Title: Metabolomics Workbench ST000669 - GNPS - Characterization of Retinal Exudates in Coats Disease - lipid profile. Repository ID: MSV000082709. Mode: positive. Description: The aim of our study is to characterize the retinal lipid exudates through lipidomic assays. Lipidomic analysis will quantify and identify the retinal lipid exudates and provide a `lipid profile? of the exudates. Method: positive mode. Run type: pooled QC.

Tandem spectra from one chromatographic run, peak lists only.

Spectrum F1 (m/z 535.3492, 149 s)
          Product m/z    relative abundance
             104.1080                   109
             124.9972                    23
             184.0721                   180
             341.3089                    76
             365.2094                    23
             465.1868                    26
             475.3118                    59
             487.2816                   372
             490.3199                    84
             506.3618                   131
             524.3723                  1000
             525.3688                    62
             533.6559                    28

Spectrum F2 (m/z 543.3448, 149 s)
          Product m/z    relative abundance
              86.0975                     7
             104.1069                    73
             162.9470                    14
             184.0713                    10
             240.0941                    16
             290.9255                     8
             316.9512                     5
             341.3025                    26
             447.2184                    18
             459.2100                    18
             459.2328                    10
             477.2309                    14
             503.2469                    15
             504.8031                     6
             506.2974                    25
             506.3592                   105
             513.8116                    43
             524.3881                     5
             541.6032                     8
             541.6254                     8
             543.3464                  1000

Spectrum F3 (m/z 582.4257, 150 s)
          Product m/z    relative abundance
             184.0730                   118
             506.3599                    51
             524.3712                  1000
             582.4261                   102

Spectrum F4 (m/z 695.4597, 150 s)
          Product m/z    relative abundance
              59.0620                   352
             104.1081                    75
             184.0646                    30
             203.0129                    51
             262.0851                    24
             305.2328                    23
             487.2739                    37
             503.2434                    20
             506.2945                    25
             524.8019                    31
             546.3679                    37
             554.3409                  1000
             554.8317                    26
             562.3071                    58
             562.3381                    37
             580.5265                    62
             580.5503                    24
             605.1971                    80
             635.1906                    37
             635.4230                    65
             635.4657                    90
             642.2750                    23
             661.2305                    43
             662.2180                    23
             664.2527                    45
             695.4643                   263

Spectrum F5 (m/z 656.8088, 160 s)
          Product m/z    relative abundance
             337.0235                    30
             338.0280                    22
             393.0867                    23
             394.0913                    22
             525.1789                    39
             526.1812                    42
             527.1859                    90
             581.2433                   163
             582.2444                   102
             583.2487                   427
             584.2516                    30
             637.3051                   435
             638.3093                    36
             639.3120                  1000
             640.3157                    90
             654.3309                    59
             656.8121                   135

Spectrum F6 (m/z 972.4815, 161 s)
          Product m/z    relative abundance
             581.2429                   133
             637.3047                  1000
             638.3098                    52
             654.3326                   291
             972.4846                   244

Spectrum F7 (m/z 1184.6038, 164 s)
          Product m/z    relative abundance
             119.0858                    31
             397.2019                    51
             411.1807                    27
             531.2744                  1000
             546.3526                    20
             547.3581                    26
             548.3005                    89
             637.3041                   171
             654.3317                    56
            1184.5991                   471

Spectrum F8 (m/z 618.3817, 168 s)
          Product m/z    relative abundance
              88.1126                   495
             119.0861                    14
             337.2379                    25
             338.2373                    19
             339.2508                    19
             340.2561                    14
             531.2803                    64
             618.3780                  1000

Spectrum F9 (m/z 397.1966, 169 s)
          Product m/z    relative abundance
              59.0649                    77
             111.0408                    85
             119.0837                   873
             133.0667                   162
             135.0833                   187
             216.9403                    59
             256.9653                   461
             263.1219                   195
             397.2000                  1000

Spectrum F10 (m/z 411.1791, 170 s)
          Product m/z    relative abundance
              59.0678                    47
             133.0633                   782
             332.9202                   338
             411.1837                  1000

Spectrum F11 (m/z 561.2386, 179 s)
          Product m/z    relative abundance
             501.1239                     8
             502.2986                    29
             543.4813                     8
             561.2374                  1000

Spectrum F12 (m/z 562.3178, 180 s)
          Product m/z    relative abundance
             119.0815                   283
             133.0633                    85
             183.0364                   134
             229.0046                   448
             263.1230                   260
             435.1535                   232
             435.1751                   964
             506.2911                   167
             531.2575                   455
             531.2767                  1000
             545.2982                   231
             562.3229                   644

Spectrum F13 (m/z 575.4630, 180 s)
          Product m/z    relative abundance
             121.0981                    16
             223.0516                    33
             271.2049                    36
             321.0353                    39
             335.1776                   145
             377.0827                    71
             415.3299                    45
             433.1479                   472
             461.3499                    63
             531.2662                    25
             557.4548                   334
             575.4653                  1000

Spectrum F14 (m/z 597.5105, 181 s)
          Product m/z    relative abundance
              59.0619                   139
              59.0736                    41
             123.0452                    76
             165.0931                   170
             195.0988                    44
             263.2402                   137
             269.1369                   199
             280.2371                   124
             281.2452                   266
             301.2108                    73
             317.2694                   263
             319.2280                   179
             321.2530                    57
             403.2155                    64
             429.3722                    44
             449.3560                    67
             455.1262                   169
             526.4700                    97
             537.2772                  1000
             544.4460                    49
             544.4764                   271
             544.4933                    49
             561.4811                   125
             561.4940                   150
             562.4643                   263
             562.4861                   947
             579.4232                    76
             579.4966                   478
             580.4961                   255
             595.8319                    52

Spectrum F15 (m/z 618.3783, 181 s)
          Product m/z    relative abundance
              88.0755                    17
              88.1123                   781
             119.0860                    31
             337.2373                    38
             338.2421                    29
             339.2526                    17
             531.2562                    37
             531.2845                    18
             618.3788                  1000

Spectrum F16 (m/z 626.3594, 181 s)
          Product m/z    relative abundance
              88.1125                   242
             141.0152                     7
             165.0897                   112
             166.0859                    40
             166.0974                    45
             167.0697                    12
             167.0941                    37
             284.3013                    10
             295.2382                    15
             311.2202                    21
             431.3863                   107
             432.3937                   173
             433.3741                    94
             433.3939                   332
             566.3979                    28
             591.4595                    22
             609.3781                   138
             609.4083                   154
             609.4480                    54
             619.4922                    59
             626.3616                  1000

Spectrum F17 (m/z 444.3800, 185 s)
          Product m/z    relative abundance
              59.0627                   520
             100.1137                    24
             102.1309                    22
             133.0831                    16
             135.1185                    15
             185.1139                    31
             233.1922                    20
             309.2148                    80
             310.2129                   203
             315.1798                    67
             323.2216                   213
             324.2290                   679
             327.2184                    29
             328.2161                    18
             335.2956                    18
             341.2285                    30
             342.2420                   232
             360.2547                    25
             363.3561                    62
             381.3681                    42
             383.2310                    19
             384.2520                   193
             402.2639                    20
             409.3645                    61
             426.1591                    20
             427.2781                    20
             427.2959                    63
             427.3473                    34
             427.3788                    40
             444.3746                  1000

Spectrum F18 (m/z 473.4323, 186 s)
          Product m/z    relative abundance
              59.0615                   376
              59.0688                    94
              88.1118                   956
             219.1700                   165
             355.1790                   126
             413.2644                   301
             413.2924                   407
             413.3169                    45
             420.3940                    91
             471.8470                    48
             473.4327                  1000

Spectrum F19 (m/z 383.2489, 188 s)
          Product m/z    relative abundance
             323.2256                  1000
             324.2258                    21
             341.2368                   225
             383.2518                   164

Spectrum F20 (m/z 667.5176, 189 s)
          Product m/z    relative abundance
             309.2101                   193
             323.2254                   719
             327.2198                    38
             341.2356                   184
             383.2480                   117
             607.4958                   667
             625.5057                    42
             667.5187                  1000

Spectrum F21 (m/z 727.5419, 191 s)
          Product m/z    relative abundance
             309.2089                   119
             323.2259                   277
             327.2224                    29
             341.2367                    70
             383.2459                   125
             443.2673                   211
             607.4963                   381
             625.5042                    34
             667.5183                  1000
             685.5276                    29
             727.5402                    91

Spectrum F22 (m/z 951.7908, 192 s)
          Product m/z    relative abundance
             309.2114                    28
             323.2253                    65
             383.2493                    21
             607.4961                   214
             667.5180                  1000
             891.7656                   148
             951.7871                   248

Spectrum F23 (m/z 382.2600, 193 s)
          Product m/z    relative abundance
             323.2259                  1000
             324.2272                    25
             341.2380                   187
             365.3443                    32

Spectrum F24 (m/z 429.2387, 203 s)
          Product m/z    relative abundance
              59.0609                    51
              88.1145                    48
              95.0841                    19
             165.0904                    25
             309.2334                   168
             327.0579                    35
             327.2583                    17
             341.0263                   112
             394.3572                    19
             394.3852                    19
             412.3869                    58
             429.2436                  1000

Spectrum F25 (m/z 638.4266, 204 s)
          Product m/z    relative abundance
              59.0628                   271
             165.0310                    13
             337.0295                    15
             338.0319                    15
             353.1797                    17
             354.1956                    52
             393.0872                    16
             394.0894                    16
             469.1124                     8
             525.2219                    22
             526.1823                    15
             526.2095                    26
             578.1953                    14
             581.2665                    38
             582.2194                    14
             582.2515                    37
             582.2812                    42
             603.3787                    39
             603.4067                    27
             621.3143                    22
             638.4254                  1000

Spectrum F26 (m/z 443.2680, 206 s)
          Product m/z    relative abundance
             309.1854                    21
             309.2134                   226
             323.2261                  1000
             324.2259                    33
             324.2396                    22
             338.9974                    53
             341.2364                   296
             357.0102                    46
             383.2470                   388
             443.2622                   308

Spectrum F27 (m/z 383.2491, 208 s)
          Product m/z    relative abundance
              59.0615                    42
              88.1105                    42
             172.9520                    33
             198.9615                    82
             214.9550                    29
             278.9764                    33
             322.9976                    62
             323.2268                  1000
             334.2802                    70
             338.9959                    27
             341.2366                   263
             383.2522                   243

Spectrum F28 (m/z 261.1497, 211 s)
          Product m/z    relative abundance
              98.9751                  1000
              99.9775                   500
             140.0009                   278
             141.0029                   226
             158.0110                    22
             158.9941                   525
             159.0349                   157
             159.9974                   504
             160.0309                   151
             160.0425                   218
             177.0145                    95
             200.0237                   101
             201.0004                   101
             201.0294                    76
             201.0615                   190

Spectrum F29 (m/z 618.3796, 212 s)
          Product m/z    relative abundance
              88.1124                   319
             228.2666                    13
             522.9573                    11
             531.2676                    25
             559.1679                     6
             600.4523                    13
             601.3519                     7
             601.5007                    17
             618.3787                  1000

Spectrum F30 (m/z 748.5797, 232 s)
          Product m/z    relative abundance
             301.1417                    23
             358.3081                   131
             413.2661                  1000
             748.5802                   200

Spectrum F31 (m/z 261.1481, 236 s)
          Product m/z    relative abundance
              54.9875                    20
              56.9725                    47
              71.9548                    53
              98.9757                  1000
              99.9776                   244
             102.9687                    42
             140.0009                   193
             141.0086                   102
             141.0415                    61
             142.0303                    37
             158.9948                   399
             159.0332                   256
             159.9988                   213
             160.0111                    87
             160.0375                   213
             177.0112                    69
             200.0556                    29
             201.0600                    44
             220.0572                    77
             261.1482                    83

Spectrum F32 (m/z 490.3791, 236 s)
          Product m/z    relative abundance
              59.0625                    42
              83.0858                    49
              83.0930                    37
              88.1154                    64
             100.1130                  1000
             113.0568                    43
             161.0965                    34
             256.9652                    22
             317.1030                    24
             371.2426                   235
             429.9315                    56
             441.3461                   313
             455.2908                    87
             455.3362                   145
             473.3594                    59

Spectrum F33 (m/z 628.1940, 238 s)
          Product m/z    relative abundance
              73.0478                    22
             207.0350                    60
             223.0630                   232
             225.0433                    30
             241.0707                    39
             267.0007                   163
             281.0520                   187
             297.0822                    88
             341.0204                   191
             355.0703                   806
             359.0354                    21
             371.1019                  1000
             389.1186                    21
             429.0905                   138
             445.1241                   244
             577.1370                    27
             593.1595                    92
             611.1608                    53
             628.1941                   554

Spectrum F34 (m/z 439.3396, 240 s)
          Product m/z    relative abundance
              57.0343                    23
              89.0596                    22
              95.0846                    20
             133.0871                    70
             133.1061                    35
             149.0226                   136
             155.0336                    70
             156.0332                    70
             167.0355                    39
             173.0425                   147
             177.1077                    41
             214.9533                   271
             232.9661                    31
             239.1470                   188
             240.1499                    71
             256.8936                    33
             256.9641                   224
             260.9496                    33
             274.8983                    25
             279.1571                    25
             285.1620                    51
             286.1736                   150
             319.1953                    45
             351.3263                   162
             361.3086                    68
             379.2232                    40
             379.2906                    30
             395.3366                    30
             397.2935                   182
             398.2958                   886
             416.3055                   233
             421.3730                    21
             422.2658                    21
             422.3485                   125
             422.3804                    31
             439.3423                  1000

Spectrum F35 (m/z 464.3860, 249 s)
          Product m/z    relative abundance
              74.0976                  1000
              88.1133                    52
             149.0210                    65
             171.1387                   180
             281.0508                    52
             327.0388                    29
             341.0241                    40
             342.0135                    20
             343.0188                    70
             355.0687                    56
             387.0938                    21
             391.2878                    48
             423.3148                    78
             429.0945                    34
             429.3339                    39
             429.3670                    68
             429.3897                    39
             431.0860                    85
             435.3410                    28
             446.2869                    23
             446.3760                    32
             446.3937                    34
             447.1128                   167
             447.3421                    80
             447.3761                    86
             447.4110                    40

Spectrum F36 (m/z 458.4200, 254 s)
          Product m/z    relative abundance
              81.0747                    32
              88.1127                   655
             151.0978                    24
             155.0277                    40
             156.0362                    28
             173.0412                   131
             174.0450                   129
             256.9649                    33
             285.1689                    97
             286.1703                    99
             315.1878                    35
             338.9691                    29
             397.2778                    49
             397.2963                    31
             398.2958                  1000
             405.4019                    43
             409.3699                    32
             416.3065                   197
             423.3613                    24
             423.3842                    32
             423.4150                    32
             441.3337                    63
             441.3460                    41

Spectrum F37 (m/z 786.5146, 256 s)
          Product m/z    relative abundance
              59.0620                    66
              88.1124                    11
             184.0735                   193
             185.0771                    17
             396.2977                     7
             396.3184                     6
             413.2441                    12
             768.5552                    15
             768.5837                     6
             784.0806                    14
             784.4863                     9
             786.5178                  1000

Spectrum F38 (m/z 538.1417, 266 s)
          Product m/z    relative abundance
             147.0623                    22
             191.0032                    26
             207.0322                   359
             209.0116                    29
             223.0631                  1000
             225.0421                    93
             281.0506                   961
             283.0341                    25
             297.0836                   141
             299.0629                   237
             326.9679                    40
             415.0386                    86
             431.0666                    36
             503.1117                   122
             521.1175                   406
             538.1456                   443

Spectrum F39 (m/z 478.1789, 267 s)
          Product m/z    relative abundance
              88.1128                  1000
             207.0312                    74
             221.0844                    89
             223.0636                    87
             266.9982                   120
             281.0500                   265
             297.0818                   135
             299.0643                    23
             355.0700                   341
             371.1008                   423
             478.1758                    95

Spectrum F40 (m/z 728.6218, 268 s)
          Product m/z    relative abundance
             113.1323                    32
             149.0230                   393
             167.0336                   119
             261.1474                    50
             279.1588                   128
             391.2839                  1000
